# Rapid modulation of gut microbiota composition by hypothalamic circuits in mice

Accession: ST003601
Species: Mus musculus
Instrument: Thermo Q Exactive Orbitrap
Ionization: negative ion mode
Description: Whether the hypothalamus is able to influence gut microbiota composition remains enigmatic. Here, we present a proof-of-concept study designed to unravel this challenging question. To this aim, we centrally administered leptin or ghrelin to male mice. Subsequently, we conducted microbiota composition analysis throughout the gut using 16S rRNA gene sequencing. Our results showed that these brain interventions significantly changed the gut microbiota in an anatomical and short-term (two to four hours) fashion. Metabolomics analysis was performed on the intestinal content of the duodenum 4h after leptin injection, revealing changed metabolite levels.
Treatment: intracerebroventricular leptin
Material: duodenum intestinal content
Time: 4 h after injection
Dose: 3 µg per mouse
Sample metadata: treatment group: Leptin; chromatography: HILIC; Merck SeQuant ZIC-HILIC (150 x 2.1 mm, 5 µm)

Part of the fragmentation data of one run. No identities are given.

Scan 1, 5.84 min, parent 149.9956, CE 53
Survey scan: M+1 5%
#Product m/z  Abundance [%]
57.1013  77
60.0791  81
64.8498  87
79.7463  87
86.1734  84
88.2573  81
91.9913  100
93.0110  80
100.3886  90
107.5076  85
108.6284  88
114.4401  80
123.6935  85
125.2555  81

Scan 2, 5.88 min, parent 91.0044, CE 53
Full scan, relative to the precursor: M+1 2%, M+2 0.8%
#Product m/z  Abundance [%]
66.9897  91
71.7996  91
87.2490  89
88.9509  100

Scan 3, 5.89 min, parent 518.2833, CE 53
#Product m/z  Abundance [%]
54.9574  6
79.9579  18
81.9536  69
81.9617  10
83.9532  6
83.9578  7
91.9926  23
256.2021  6
367.6731  6
386.2590  6
518.2877  100

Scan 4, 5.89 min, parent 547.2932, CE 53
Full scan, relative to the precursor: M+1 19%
#Product m/z  Abundance [%]
79.9580  14
91.9933  11
96.9612  100
203.8199  11
547.2944  64

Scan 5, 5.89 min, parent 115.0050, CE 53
#Product m/z  Abundance [%]
62.9771  45
63.8381  41
64.3100  33
76.6551  35
91.9929  100
104.9794  39

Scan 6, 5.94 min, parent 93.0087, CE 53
#Product m/z  Abundance [%]
54.6429  37
65.0147  95
76.5272  37
79.5298  38
84.5444  40
85.5433  42
93.0105  100

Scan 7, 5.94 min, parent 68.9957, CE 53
#Product m/z  Abundance [%]
50.4907  78
51.8309  83
52.1787  81
52.7365  78
54.4428  79
54.7095  81
56.5131  84
56.6565  92
60.5382  77
65.2835  92
66.5434  92
66.6026  100
67.2273  86
67.4931  84

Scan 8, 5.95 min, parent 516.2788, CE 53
#Product m/z  Abundance [%]
56.9484  2
79.9577  54
80.9656  10
81.9536  60
82.9617  8
91.9924  4
106.9823  5
108.9781  5
109.0714  2
110.0890  2
124.0088  3
179.1679  2
516.2843  100

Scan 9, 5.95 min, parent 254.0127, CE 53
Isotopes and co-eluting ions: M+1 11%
#Product m/z  Abundance [%]
53.9633  16
54.0164  14
61.9882  35
67.0878  19
79.9578  100
85.9526  20
91.9930  18
130.0676  57
133.8412  17
164.1188  17

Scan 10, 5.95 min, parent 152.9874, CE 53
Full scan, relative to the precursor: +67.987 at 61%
#Product m/z  Abundance [%]
74.8216  18
80.9656  100
82.1337  18
91.9904  29
116.6488  21
130.2799  19
139.9671  21

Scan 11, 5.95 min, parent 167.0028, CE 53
#Product m/z  Abundance [%]
67.9456  26
68.9960  100
70.1043  26
79.9579  78
80.9656  52
91.9892  39
91.9943  35
99.0152  29
147.0764  33
156.8334  29

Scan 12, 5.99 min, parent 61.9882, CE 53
#Product m/z  Abundance [%]
61.9883  100
